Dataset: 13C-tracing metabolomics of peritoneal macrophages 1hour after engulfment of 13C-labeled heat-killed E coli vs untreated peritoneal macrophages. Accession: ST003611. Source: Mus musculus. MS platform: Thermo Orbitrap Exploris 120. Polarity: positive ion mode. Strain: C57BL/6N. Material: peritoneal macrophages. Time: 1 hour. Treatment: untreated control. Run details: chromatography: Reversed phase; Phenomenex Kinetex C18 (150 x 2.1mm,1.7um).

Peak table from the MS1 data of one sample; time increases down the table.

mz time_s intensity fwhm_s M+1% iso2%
90.020 33 6.2e4 1 - -
257.977 33 1.1e6 2 11 13
232.928 33 1.0e6 2 - -
110.009 33 9.7e5 2 14 16
102.553 33 9.0e5 2 - -
99.034 33 7.9e5 2 - -
95.044 33 7.3e5 2 - -
94.546 33 6.8e5 2 - -
70.514 33 5.7e5 1 - -
214.918 33 5.7e5 2 - -
152.036 33 5.4e5 2 13 -
273.955 33 5.3e5 2 - -
235.000 33 4.5e5 2 - -
185.023 33 4.4e5 2 - -
90.028 33 4.3e5 2 - -
129.979 33 4.1e5 2 - -
104.030 33 3.9e5 2 - -
139.018 33 3.5e5 2 - -
242.000 33 3.5e5 2 27 28
216.951 33 3.4e5 2 - -
100.025 33 3.3e5 2 - -
250.939 33 2.9e5 2 - -
265.016 33 2.9e5 1 - -
220.202 33 2.8e5 3 - -
136.008 33 2.8e5 2 - -
171.006 33 2.3e5 2 - -
146.030 33 2.1e5 2 - -
250.612 33 2.0e5 2 - -
95.061 33 2.0e5 2 - -
147.990 33 1.9e5 2 - -
134.992 33 1.9e5 2 - -
229.099 33 1.8e5 2 - -
266.938 33 1.8e5 2 - -
116.002 33 1.8e5 2 - -
385.902 33 1.6e5 1 - -
234.961 33 1.6e5 2 - -
253.011 33 1.6e5 2 - -
67.510 33 1.6e5 1 - -
147.516 33 1.6e5 2 - -
122.547 33 1.5e5 2 - -
93.034 33 1.4e5 2 - -
111.531 33 1.3e5 2 - -
103.552 33 1.3e5 2 - -
198.940 33 1.2e5 1 - -
93.024 33 1.2e5 1 - -
132.077 33 1.2e5 2 - -
362.886 33 1.2e5 1 - -
259.937 33 1.1e5 1 - -
103.032 33 1.1e5 1 - -
129.139 33 1.0e5 2 - -
168.444 33 1.0e5 2 - -
104.524 33 9.9e4 1 - -
168.051 33 9.7e4 2 - -
343.145 33 9.6e4 2 - -
111.541 33 9.1e4 2 - -
90.009 33 8.0e4 2 - -
186.019 33 7.5e4 2 - -
113.084 33 6.9e4 2 - -
369.924 33 6.9e4 2 - -
103.055 33 6.8e4 2 - -
344.876 33 6.5e4 2 - -
108.537 33 6.4e4 1 - -
177.007 33 6.2e4 2 - -
184.961 33 6.0e4 27 - -
83.039 34 1.2e6 2 - -
123.040 34 9.5e5 2 14 17
91.543 34 6.4e5 2 - -
100.033 34 5.6e5 2 - -
162.007 34 5.5e5 2 - -
91.524 34 5.1e5 2 - -
169.046 34 3.2e5 2 - -
101.528 34 3.0e5 2 - -
74.033 34 2.5e5 1 - -
102.970 34 2.4e5 2 - -
260.924 34 1.9e5 2 - -
97.534 34 1.9e5 2 - -
88.525 34 1.3e5 2 - -
190.191 34 1.3e5 3 - -
149.128 34 1.3e5 2 - -
100.529 34 1.2e5 1 - -
265.903 34 1.1e5 2 - -
103.053 34 9.9e4 2 - -
113.547 34 8.4e4 2 - -
341.942 34 8.3e4 2 - -
248.901 34 6.8e4 2 - -
103.561 34 6.8e4 2 - -
103.050 34 6.2e4 2 - -
348.981 34 6.1e4 2 - -
82.022 34 1.1e6 1 - -
146.165 34 8.9e5 4 8 -
204.134 34 4.4e5 1 - -
133.134 34 3.9e5 2 - -
130.086 34 2.2e5 1 - -
72.028 34 1.9e5 2 - -
117.139 34 1.9e5 2 - -
84.038 34 1.5e5 2 - -
117.576 34 1.5e5 1 - -
129.576 34 1.4e5 1 - -
218.150 34 1.3e5 1 - -
234.218 34 1.3e5 4 - -
